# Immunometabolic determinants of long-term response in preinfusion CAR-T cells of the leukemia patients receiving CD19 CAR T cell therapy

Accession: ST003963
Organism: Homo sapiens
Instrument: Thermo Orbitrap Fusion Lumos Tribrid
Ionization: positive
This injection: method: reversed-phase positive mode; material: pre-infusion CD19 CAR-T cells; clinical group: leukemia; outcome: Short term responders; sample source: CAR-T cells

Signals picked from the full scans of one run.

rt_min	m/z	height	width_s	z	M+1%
8.10	285.1881	3.8e5	15	-	-
8.10	722.4324	1.9e5	4	-	-
8.12	124.0523	1.1e6	20	-	-
8.12	123.0553	9.7e5	6	-	-
8.13	235.1330	2.7e5	3	-	-
8.13	295.1905	1.9e5	3	-	-
8.13	250.1187	1.9e5	3	-	-
8.14	179.0928	1.7e5	4	-	-
8.14	139.9878	6.3e5	4	-	-
8.14	325.1808	3.8e5	14	-	-
8.14	340.3211	1.8e5	4	-	-
8.15	153.1135	5.6e5	2	-	-
8.15	151.0978	3.1e5	4	-	-
8.15	155.1291	2.9e5	4	-	-
8.15	130.0974	2.0e5	4	-	-
8.17	113.9636	1.1e6	4	-	-
8.17	628.1847	3.5e5	3	-	-
8.18	383.1678	2.1e5	3	-	-
8.19	122.0964	1.4e6	9	-	-
8.19	116.0525	1.0e6	27	-	-
8.19	139.9878	7.9e5	4	-	-
8.19	131.1178	7.5e5	3	1	10
8.19	378.2124	1.8e5	4	-	-
8.20	113.9636	1.2e6	3	-	-
8.20	355.0702	4.7e5	5	1	24
8.22	123.0552	8.8e5	4	-	-
8.23	116.0525	9.7e5	2	-	-
8.23	131.1178	6.8e5	5	-	-
8.23	172.1695	1.8e5	3	-	-
8.24	163.0978	1.8e5	8	-	-
8.25	628.1842	1.2e6	3	1	28
8.25	611.1573	1.1e6	3	1	27
8.25	633.1394	5.2e5	2	-	-
8.26	227.2007	6.9e5	3	1	19
8.26	178.2830	4.4e5	4	-	-
8.26	355.2665	2.3e5	16	-	-
8.26	191.1795	2.1e5	4	-	-
8.26	395.2600	1.8e5	13	-	-
8.27	251.1278	4.3e5	3	-	-
8.28	453.1677	1.0e6	7	1	27
